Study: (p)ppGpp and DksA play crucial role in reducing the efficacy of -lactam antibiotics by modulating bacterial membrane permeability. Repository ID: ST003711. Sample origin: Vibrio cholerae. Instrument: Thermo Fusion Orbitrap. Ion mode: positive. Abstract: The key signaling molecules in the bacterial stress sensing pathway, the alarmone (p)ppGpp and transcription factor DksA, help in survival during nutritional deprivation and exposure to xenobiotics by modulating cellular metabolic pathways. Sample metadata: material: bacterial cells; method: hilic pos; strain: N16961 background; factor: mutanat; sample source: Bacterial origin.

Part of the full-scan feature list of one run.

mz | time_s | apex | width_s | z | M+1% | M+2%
328.954 | 443 | 4.0e4 | 24 | - | - | -
990.488 | 443 | 3.9e4 | 14 | - | - | -
938.007 | 443 | 3.8e4 | 16 | - | - | -
901.477 | 443 | 3.0e4 | 9 | - | - | -
774.502 | 443 | 3.0e4 | 10 | - | - | -
186.971 | 443 | 2.7e4 | 16 | - | - | -
556.469 | 443 | 2.6e4 | 12 | 2 | 100 | -
738.970 | 443 | 2.5e4 | 16 | - | - | -
942.477 | 443 | 1.8e4 | 10 | - | - | -
949.486 | 445 | 6.4e4 | 19 | - | - | -
268.959 | 445 | 4.4e4 | 17 | - | - | -
982.979 | 445 | 4.0e4 | 17 | - | - | -
486.977 | 445 | 3.5e4 | 19 | - | - | -
971.499 | 445 | 3.2e4 | 9 | - | - | -
432.894 | 445 | 2.7e4 | 10 | - | - | -
679.973 | 445 | 2.4e4 | 10 | - | - | -
268.944 | 447 | 7.5e4 | 21 | - | - | -
684.488 | 447 | 7.3e4 | 17 | - | - | -
106.997 | 447 | 5.0e4 | 24 | - | - | -
826.982 | 447 | 4.7e4 | 17 | - | - | -
889.496 | 447 | 4.4e4 | 16 | - | - | -
186.964 | 447 | 4.4e4 | 24 | - | - | -
707.992 | 447 | 3.9e4 | 12 | - | - | -
104.979 | 447 | 3.6e4 | 24 | - | - | -
502.996 | 447 | 3.2e4 | 12 | - | - | -
638.473 | 447 | 2.2e4 | 10 | - | - | -
713.510 | 448 | 7.5e4 | 12 | - | - | -
766.491 | 448 | 7.2e4 | 17 | - | - | -
908.485 | 448 | 7.1e4 | 17 | - | - | -
590.003 | 448 | 7.0e4 | 16 | - | - | -
929.996 | 448 | 6.9e4 | 17 | - | - | -
807.493 | 448 | 6.5e4 | 16 | - | - | -
978.508 | 448 | 6.1e4 | 12 | - | - | -
959.017 | 448 | 6.0e4 | 14 | - | - | -
970.998 | 448 | 5.6e4 | 17 | - | - | -
467.102 | 448 | 5.6e4 | 26 | - | - | -
848.495 | 448 | 5.5e4 | 17 | - | - | -
836.514 | 448 | 5.4e4 | 14 | - | - | -
918.016 | 448 | 5.4e4 | 16 | 2 | 55 | -
556.511 | 448 | 4.7e4 | 7 | - | - | -
625.990 | 448 | 4.4e4 | 10 | - | - | -
255.157 | 448 | 4.4e4 | 28 | - | - | -
584.986 | 448 | 3.4e4 | 12 | - | - | -
860.475 | 448 | 3.2e4 | 16 | - | - | -
354.009 | 448 | 2.8e4 | 16 | - | - | -
590.505 | 448 | 2.0e4 | 12 | - | - | -
687.000 | 450 | 7.5e4 | 5 | - | - | -
810.005 | 450 | 7.4e4 | 5 | - | - | -
769.004 | 450 | 7.3e4 | 5 | - | - | -
535.477 | 450 | 7.2e4 | 7 | - | - | -
966.527 | 450 | 7.1e4 | 12 | - | - | -
298.243 | 450 | 5.7e4 | 30 | - | - | -
617.480 | 450 | 5.5e4 | 7 | - | - | -
270.175 | 452 | 7.3e4 | 23 | - | - | -
267.830 | 452 | 7.2e4 | 23 | - | - | -
434.963 | 452 | 6.8e4 | 7 | - | - | -
763.944 | 452 | 5.6e4 | 9 | - | - | -
352.960 | 452 | 5.3e4 | 7 | - | - | -
516.967 | 452 | 4.8e4 | 7 | - | - | -
868.961 | 452 | 4.0e4 | 21 | - | - | -
186.318 | 452 | 3.5e4 | 14 | - | - | -
382.949 | 454 | 6.9e4 | 7 | - | - | -
204.967 | 454 | 5.8e4 | 7 | - | - | -
292.876 | 455 | 6.7e4 | 7 | - | - | -
340.882 | 455 | 5.2e4 | 5 | - | - | -
142.948 | 455 | 4.5e4 | 19 | - | - | -
332.895 | 455 | 4.4e4 | 7 | - | - | -
296.918 | 455 | 2.7e4 | 5 | - | - | -
258.936 | 455 | 2.3e4 | 7 | - | - | -
218.943 | 457 | 6.0e4 | 16 | - | - | -
78.956 | 457 | 5.9e4 | 23 | - | - | -
226.905 | 457 | 5.0e4 | 11 | - | - | -
334.874 | 457 | 3.3e4 | 9 | - | - | -
146.926 | 457 | 3.0e4 | 14 | - | - | -
262.982 | 457 | 1.9e4 | 9 | - | - | -
180.978 | 457 | 1.6e4 | 30 | - | - | -
414.815 | 457 | 1.5e4 | 11 | - | - | -
284.863 | 457 | 1.4e4 | 11 | - | - | -
268.902 | 457 | 1.3e4 | 12 | - | - | -
564.839 | 457 | 1.1e4 | 7 | - | - | -
282.897 | 457 | 1.0e4 | 27 | - | - | -
560.797 | 457 | 9.9e3 | 9 | - | - | -
396.874 | 457 | 9.8e3 | 7 | - | - | -
440.838 | 457 | 9.7e3 | 7 | - | - | -
538.816 | 457 | 8.9e3 | 11 | - | - | -
270.894 | 457 | 8.6e3 | 11 | - | - | -
480.857 | 457 | 8.6e3 | 12 | - | - | -
203.081 | 457 | 8.5e3 | 11 | - | - | -
286.868 | 457 | 7.9e3 | 21 | - | - | -
350.835 | 457 | 7.5e3 | 12 | - | - | -
252.890 | 457 | 7.1e3 | 11 | - | - | -
680.756 | 457 | 6.0e3 | 7 | - | - | -
536.836 | 457 | 5.8e3 | 9 | - | - | -
131.118 | 459 | 7.4e4 | 64 | - | - | -
136.940 | 459 | 6.0e4 | 42 | - | - | -
184.920 | 459 | 5.9e4 | 16 | - | - | -
308.850 | 459 | 4.4e4 | 12 | - | - | -
117.102 | 459 | 2.1e4 | 94 | - | - | -
274.274 | 459 | 1.6e4 | 50 | - | - | -
348.843 | 459 | 1.5e4 | 11 | - | - | -
244.871 | 459 | 1.5e4 | 9 | - | - | -
390.854 | 459 | 1.3e4 | 9 | - | - | -
454.833 | 459 | 1.3e4 | 11 | - | - | -
312.892 | 459 | 1.2e4 | 11 | - | - | -
392.833 | 459 | 1.2e4 | 11 | - | - | -
244.876 | 459 | 1.1e4 | 19 | - | - | -
372.830 | 459 | 9.4e3 | 16 | - | - | -
220.941 | 459 | 8.9e3 | 14 | - | - | -
492.789 | 459 | 6.8e3 | 16 | - | - | -
518.813 | 459 | 6.4e3 | 9 | - | - | -
660.754 | 459 | 6.1e3 | 11 | - | - | -
350.840 | 459 | 5.4e3 | 11 | - | - | -
178.899 | 459 | 4.8e3 | 11 | - | - | -
186.160 | 461 | 3.4e4 | 39 | - | - | -
242.879 | 461 | 3.4e4 | 21 | - | - | -
300.837 | 461 | 2.0e4 | 16 | - | - | -
284.889 | 461 | 1.7e4 | 18 | - | - | -
218.917 | 461 | 1.4e4 | 28 | - | - | -
348.869 | 461 | 1.4e4 | 18 | - | - | -
310.848 | 461 | 1.3e4 | 18 | - | - | -
296.233 | 461 | 1.0e4 | 9 | - | - | -
554.790 | 461 | 9.2e3 | 14 | - | - | -
368.806 | 461 | 8.4e3 | 14 | - | - | -
268.864 | 461 | 6.7e3 | 21 | - | - | -
496.831 | 461 | 6.4e3 | 18 | - | - | -
406.802 | 461 | 6.3e3 | 14 | - | - | -
247.165 | 461 | 6.2e3 | 27 | - | - | -
286.886 | 461 | 5.2e3 | 12 | - | - | -
450.791 | 461 | 5.2e3 | 16 | - | - | -
220.914 | 461 | 5.1e3 | 35 | - | - | -
266.866 | 462 | 3.6e4 | 30 | - | - | -
203.223 | 462 | 2.3e4 | 357 | - | - | -
399.145 | 462 | 2.0e4 | 18 | - | - | -
350.848 | 462 | 1.3e4 | 19 | - | - | -
289.224 | 462 | 1.3e4 | 11 | - | - | -
154.134 | 462 | 1.1e4 | 12 | - | - | -
302.834 | 462 | 1.0e4 | 18 | - | - | -
366.809 | 462 | 8.9e3 | 18 | - | - | -
476.815 | 462 | 8.8e3 | 12 | - | - | -
301.116 | 462 | 8.6e3 | 27 | - | - | -
430.789 | 462 | 8.5e3 | 21 | - | - | -
384.780 | 462 | 7.5e3 | 28 | - | - | -
558.831 | 462 | 7.2e3 | 11 | - | - | -
108.056 | 462 | 7.2e3 | 64 | - | - | -
408.807 | 462 | 6.9e3 | 23 | - | - | -
370.851 | 462 | 6.3e3 | 12 | - | - | -
612.748 | 462 | 5.5e3 | 12 | - | - | -
283.019 | 462 | 5.3e3 | 12 | - | - | -
222.889 | 462 | 5.2e3 | 25 | - | - | -
220.896 | 462 | 4.8e3 | 27 | - | - | -
302.829 | 462 | 4.7e3 | 11 | - | - | -
415.212 | 464 | 3.8e4 | 99 | - | - | -
216.171 | 464 | 2.9e4 | 50 | 1 | 15 | -
199.180 | 464 | 2.5e4 | 683 | - | - | -
202.886 | 464 | 1.8e4 | 28 | - | - | -
215.223 | 464 | 1.4e4 | 142 | - | - | -
306.858 | 464 | 1.4e4 | 19 | - | - | -
364.817 | 464 | 9.9e3 | 18 | - | - | -
196.181 | 464 | 9.0e3 | 19 | - | - | -
138.938 | 464 | 8.8e3 | 30 | - | - | -
127.123 | 464 | 7.7e3 | 41 | - | - | -
320.800 | 464 | 7.4e3 | 25 | - | - | -
532.808 | 464 | 7.0e3 | 23 | - | - | -
262.842 | 464 | 6.9e3 | 35 | - | - | -
132.121 | 464 | 6.2e3 | 57 | - | - | -
576.771 | 464 | 5.3e3 | 14 | - | - | -
344.827 | 464 | 4.8e3 | 19 | - | - | -
136.062 | 466 | 3.4e4 | 58 | - | - | -
324.824 | 466 | 2.8e4 | 28 | - | - | -
200.894 | 466 | 2.5e4 | 37 | - | - | -
260.845 | 466 | 1.6e4 | 21 | - | - | -
382.783 | 466 | 1.2e4 | 25 | - | - | -
318.808 | 466 | 9.6e3 | 30 | - | - | -
211.192 | 466 | 9.2e3 | 44 | - | - | -
470.807 | 466 | 9.0e3 | 18 | - | - | -
194.873 | 466 | 7.8e3 | 34 | - | - | -
318.803 | 466 | 7.3e3 | 28 | - | - | -
360.978 | 466 | 7.2e3 | 78 | - | - | -
328.866 | 466 | 7.1e3 | 25 | - | - | -
406.828 | 466 | 6.7e3 | 27 | - | - | -
360.801 | 466 | 5.3e3 | 23 | - | - | -
344.266 | 468 | 1.6e4 | 55 | - | - | -
300.863 | 468 | 1.3e4 | 41 | - | - | -
111.055 | 468 | 1.3e4 | 43 | - | - | -
486.781 | 468 | 8.1e3 | 27 | - | - | -
83.061 | 468 | 7.8e3 | 35 | - | - | -
506.784 | 468 | 6.8e3 | 14 | - | - | -
340.856 | 468 | 6.5e3 | 25 | - | - | -
398.757 | 468 | 6.4e3 | 41 | - | - | -
528.766 | 468 | 6.3e3 | 21 | - | - | -
570.763 | 468 | 6.0e3 | 19 | - | - | -
450.804 | 468 | 5.6e3 | 7 | - | - | -
424.781 | 468 | 5.1e3 | 37 | - | - | -
422.801 | 468 | 4.8e3 | 18 | - | - | -
548.781 | 468 | 4.7e3 | 41 | - | - | -
180.904 | 469 | 2.7e4 | 51 | - | - | -
433.242 | 469 | 1.3e4 | 117 | - | - | -
326.822 | 469 | 9.7e3 | 25 | - | - | -
366.822 | 469 | 7.3e3 | 27 | - | - | -
400.754 | 469 | 6.5e3 | 34 | - | - | -
196.870 | 469 | 6.1e3 | 37 | - | - | -
444.783 | 469 | 5.5e3 | 25 | - | - | -
372.319 | 469 | 5.2e3 | 344 | - | - | -
316.811 | 471 | 1.6e4 | 32 | - | - | -
260.850 | 471 | 8.0e3 | 43 | - | - | -
342.796 | 471 | 8.0e3 | 32 | - | - | -
402.799 | 471 | 7.0e3 | 23 | - | - | -
163.061 | 471 | 6.2e3 | 9 | - | - | -
544.740 | 471 | 6.2e3 | 27 | - | - | -
380.791 | 471 | 6.0e3 | 14 | - | - | -
112.076 | 471 | 5.1e3 | 27 | - | - | -
141.139 | 473 | 2.4e4 | 9 | - | - | -
282.840 | 473 | 1.6e4 | 55 | - | - | -
74.060 | 473 | 1.4e4 | 252 | - | - | -
278.816 | 473 | 9.2e3 | 44 | - | - | -
238.863 | 473 | 8.5e3 | 41 | - | - | -
386.825 | 473 | 6.5e3 | 27 | - | - | -
315.212 | 473 | 5.1e3 | 37 | - | - | -
358.822 | 473 | 5.0e3 | 30 | - | - | -
480.760 | 473 | 4.9e3 | 12 | - | - | -
574.805 | 473 | 4.6e3 | 19 | - | - | -
432.238 | 475 | 4.8e4 | 182 | - | - | -
276.819 | 475 | 1.5e4 | 48 | - | - | -
332.785 | 475 | 1.2e4 | 48 | - | - | -
302.842 | 475 | 7.1e3 | 27 | - | - | -
364.843 | 475 | 5.8e3 | 39 | - | - | -
586.738 | 475 | 5.3e3 | 21 | - | - | -
460.757 | 475 | 5.3e3 | 34 | - | - | -
258.853 | 477 | 2.1e4 | 41 | - | - | -
162.900 | 477 | 1.9e4 | 94 | - | - | -
132.102 | 477 | 1.6e4 | 232 | - | - | -
312.795 | 477 | 6.8e3 | 44 | - | - | -
195.122 | 477 | 5.8e3 | 21 | - | - | -
302.305 | 477 | 5.6e3 | 25 | - | - | -
462.755 | 477 | 5.5e3 | 27 | - | - | -
152.092 | 478 | 3.1e4 | 9 | - | - | -
86.097 | 478 | 1.2e4 | 159 | - | - | -
334.777 | 478 | 1.0e4 | 37 | - | - | -
234.891 | 478 | 9.4e3 | 50 | - | - | -
336.774 | 478 | 8.8e3 | 44 | - | - | -
158.096 | 478 | 6.2e3 | 58 | - | - | -
242.127 | 478 | 4.7e3 | 9 | - | - | -
158.922 | 480 | 1.5e4 | 103 | - | - | -
478.728 | 480 | 4.7e3 | 7 | - | - | -
171.149 | 482 | 4.4e4 | 624 | - | - | -
88.076 | 482 | 2.0e4 | 459 | - | - | -
96.922 | 482 | 2.0e4 | 156 | - | - | -
218.860 | 482 | 1.6e4 | 46 | - | - | -
271.131 | 482 | 9.5e3 | 97 | - | - | -
316.837 | 482 | 9.3e3 | 44 | - | - | -
263.249 | 482 | 8.2e3 | 46 | - | - | -
276.253 | 482 | 7.7e3 | 46 | - | - | -
356.830 | 482 | 6.4e3 | 41 | - | - | -
374.796 | 482 | 5.3e3 | 43 | - | - | -
496.734 | 482 | 5.0e3 | 34 | - | - | -
340.798 | 484 | 1.5e4 | 44 | - | - | -
133.134 | 484 | 8.0e3 | 25 | - | - | -
322.832 | 484 | 7.1e3 | 32 | - | - | -
268.805 | 484 | 5.7e3 | 58 | - | - | -
447.117 | 484 | 5.3e3 | 76 | - | - | -
137.046 | 484 | 5.1e3 | 126 | - | - | -
560.714 | 484 | 4.9e3 | 43 | - | - | -
502.755 | 484 | 4.8e3 | 41 | - | - | -
306.272 | 484 | 4.7e3 | 202 | - | - | -
358.980 | 485 | 1.1e4 | 151 | - | - | -
352.749 | 485 | 9.9e3 | 39 | - | - | -
98.919 | 485 | 7.3e3 | 51 | - | - | -
86.060 | 485 | 5.1e3 | 113 | - | - | -
156.077 | 487 | 1.6e4 | 85 | - | - | -
254.836 | 487 | 1.2e4 | 51 | - | - | -
334.782 | 487 | 9.6e3 | 44 | - | - | -
414.731 | 487 | 7.6e3 | 35 | - | - | -
152.888 | 487 | 6.3e3 | 151 | - | - | -
292.793 | 489 | 1.5e4 | 50 | - | - | -
350.751 | 489 | 1.1e4 | 41 | - | - | -
324.192 | 489 | 8.9e3 | 11 | - | - | -
476.731 | 489 | 5.1e3 | 46 | - | - | -
314.792 | 489 | 4.8e3 | 35 | - | - | -
195.123 | 491 | 6.5e3 | 16 | - | - | -
270.803 | 491 | 5.9e3 | 51 | - | - | -
205.155 | 491 | 5.2e3 | 12 | - | - | -
318.816 | 491 | 5.1e3 | 120 | - | - | -
284.838 | 491 | 4.9e3 | 34 | - | - | -
71.086 | 492 | 1.1e4 | 44 | - | - | -
294.790 | 492 | 9.3e3 | 120 | - | - | -
276.824 | 492 | 6.6e3 | 62 | - | - | -
540.729 | 492 | 5.4e3 | 28 | - | - | -
576.688 | 492 | 5.1e3 | 51 | - | - | -
368.266 | 494 | 6.4e3 | 12 | - | - | -
350.757 | 494 | 6.4e3 | 23 | - | - | -
198.876 | 494 | 5.2e3 | 21 | - | - | -
161.128 | 496 | 1.4e4 | 14 | - | - | -
416.215 | 496 | 1.1e4 | 97 | - | - | -
90.111 | 496 | 7.8e3 | 126 | - | - | -
328.769 | 496 | 5.6e3 | 96 | - | - | -
210.847 | 496 | 5.4e3 | 42 | - | - | -
148.060 | 496 | 4.9e3 | 104 | - | - | -
348.759 | 498 | 8.1e3 | 34 | - | - | -
144.102 | 498 | 6.3e3 | 21 | - | - | -
330.767 | 498 | 5.7e3 | 35 | - | - | -
358.770 | 500 | 6.0e3 | 34 | - | - | -
426.681 | 501 | 5.1e3 | 27 | - | - | -
611.185 | 501 | 4.8e3 | 39 | - | - | -
74.097 | 503 | 3.1e4 | 688 | - | - | -
274.826 | 503 | 1.6e4 | 50 | - | - | -
175.133 | 503 | 9.2e3 | 87 | - | - | -
356.772 | 503 | 9.2e3 | 133 | - | - | -
286.777 | 503 | 8.6e3 | 44 | - | - | -
473.265 | 503 | 6.5e3 | 39 | - | - | -
390.770 | 503 | 5.4e3 | 30 | - | - | -
102.055 | 503 | 4.7e3 | 30 | - | - | -
196.878 | 505 | 2.3e4 | 43 | - | - | -
138.066 | 505 | 8.2e3 | 104 | - | - | -
366.725 | 505 | 8.1e3 | 30 | - | - | -
195.122 | 505 | 5.2e3 | 25 | - | - | -
145.134 | 507 | 2.3e4 | 19 | - | - | -
103.123 | 507 | 1.2e4 | 140 | - | - | -
133.097 | 507 | 1.1e4 | 16 | - | - | -
116.071 | 508 | 1.4e4 | 66 | - | - | -
128.107 | 508 | 9.1e3 | 25 | - | - | -
191.077 | 510 | 1.6e4 | 11 | - | - | -
354.916 | 510 | 1.1e4 | 12 | - | - | -
339.239 | 510 | 9.3e3 | 9 | - | - | -
338.942 | 510 | 8.6e3 | 12 | - | - | -
129.102 | 510 | 8.2e3 | 27 | - | - | -
296.957 | 510 | 7.6e3 | 12 | - | - | -
185.069 | 510 | 7.6e3 | 7 | - | - | -
282.981 | 510 | 7.6e3 | 11 | - | - | -
356.913 | 510 | 7.4e3 | 14 | - | - | -
263.249 | 510 | 6.9e3 | 50 | - | - | -
223.025 | 510 | 6.3e3 | 9 | - | - | -
269.197 | 510 | 6.0e3 | 12 | - | - | -
414.872 | 510 | 5.7e3 | 11 | - | - | -
342.984 | 510 | 5.5e3 | 14 | - | - | -
272.808 | 510 | 5.5e3 | 133 | - | - | -
340.939 | 510 | 5.4e3 | 14 | - | - | -
320.975 | 510 | 5.0e3 | 28 | - | - | -
336.949 | 510 | 4.8e3 | 18 | - | - | -
102.091 | 512 | 6.9e4 | 12 | 1 | 5 | -
84.081 | 512 | 5.1e4 | 18 | - | - | -
128.071 | 512 | 2.5e4 | 14 | - | - | -
99.092 | 512 | 2.4e4 | 14 | - | - | -
207.051 | 512 | 2.0e4 | 11 | - | - | -
280.983 | 512 | 1.8e4 | 12 | - | - | -
118.086 | 512 | 1.5e4 | 720 | - | - | -
100.076 | 512 | 1.3e4 | 89 | - | - | -
231.218 | 512 | 7.9e3 | 57 | - | - | -
484.254 | 512 | 7.0e3 | 57 | - | - | -
85.065 | 512 | 6.2e3 | 18 | - | - | -
263.017 | 512 | 5.9e3 | 11 | - | - | -
400.942 | 512 | 5.2e3 | 14 | - | - | -
247.043 | 512 | 5.2e3 | 11 | - | - | -
226.159 | 512 | 5.1e3 | 16 | - | - | -
289.141 | 512 | 5.0e3 | 92 | - | - | -
221.154 | 512 | 4.9e3 | 14 | - | - | -
265.009 | 514 | 1.3e4 | 12 | - | - | -
115.087 | 514 | 8.3e3 | 32 | - | - | -
189.160 | 514 | 5.9e3 | 11 | - | - | -
282.279 | 514 | 5.6e3 | 220 | - | - | -
235.057 | 515 | 2.3e4 | 16 | - | - | -
191.139 | 515 | 1.8e4 | 14 | - | - | -
173.103 | 515 | 1.4e4 | 14 | - | - | -
219.083 | 515 | 1.1e4 | 9 | - | - | -
176.116 | 515 | 1.1e4 | 11 | - | - | -
128.082 | 515 | 8.3e3 | 21 | - | - | -
344.966 | 515 | 5.1e3 | 16 | - | - | -
112.087 | 517 | 6.3e4 | 12 | - | - | -
70.065 | 517 | 3.8e4 | 16 | - | - | -
213.075 | 517 | 3.8e4 | 12 | - | - | -
145.108 | 517 | 2.7e4 | 12 | - | - | -
146.092 | 517 | 2.6e4 | 14 | - | - | -
129.114 | 517 | 2.5e4 | 14 | - | - | -
197.101 | 517 | 2.2e4 | 14 | - | - | -
148.108 | 517 | 1.9e4 | 12 | - | - | -
251.031 | 517 | 1.5e4 | 11 | - | - | -
376.260 | 517 | 1.5e4 | 154 | - | - | -
174.087 | 517 | 1.2e4 | 12 | - | - | -
270.181 | 517 | 6.9e3 | 9 | - | - | -
308.989 | 517 | 5.7e3 | 14 | - | - | -
221.138 | 517 | 5.5e3 | 120 | - | - | -
287.007 | 517 | 5.4e3 | 11 | - | - | -
131.095 | 517 | 5.4e3 | 9 | - | - | -
382.922 | 517 | 5.0e3 | 11 | - | - | -
396.297 | 519 | 1.0e4 | 9 | - | - | -
232.166 | 519 | 8.8e3 | 11 | - | - | -
85.076 | 519 | 7.8e3 | 83 | - | - | -
110.071 | 519 | 6.5e3 | 27 | - | - | -
222.112 | 519 | 5.9e3 | 475 | - | - | -
466.141 | 519 | 5.1e3 | 50 | - | - | -
295.213 | 521 | 9.0e3 | 11 | - | - | -
394.347 | 521 | 5.6e3 | 271 | - | - | -
355.012 | 521 | 4.9e3 | 44 | - | - | -
195.123 | 524 | 8.0e3 | 12 | - | - | -
382.281 | 528 | 5.9e4 | 11 | 1 | 22 | -
90.055 | 530 | 8.9e3 | 227 | - | - | -
358.770 | 530 | 5.3e3 | 108 | - | - | -
216.868 | 531 | 1.3e4 | 357 | - | - | -
368.722 | 531 | 9.7e3 | 76 | - | - | -
392.749 | 531 | 5.1e3 | 87 | - | - | -
347.316 | 531 | 4.8e3 | 87 | - | - | -
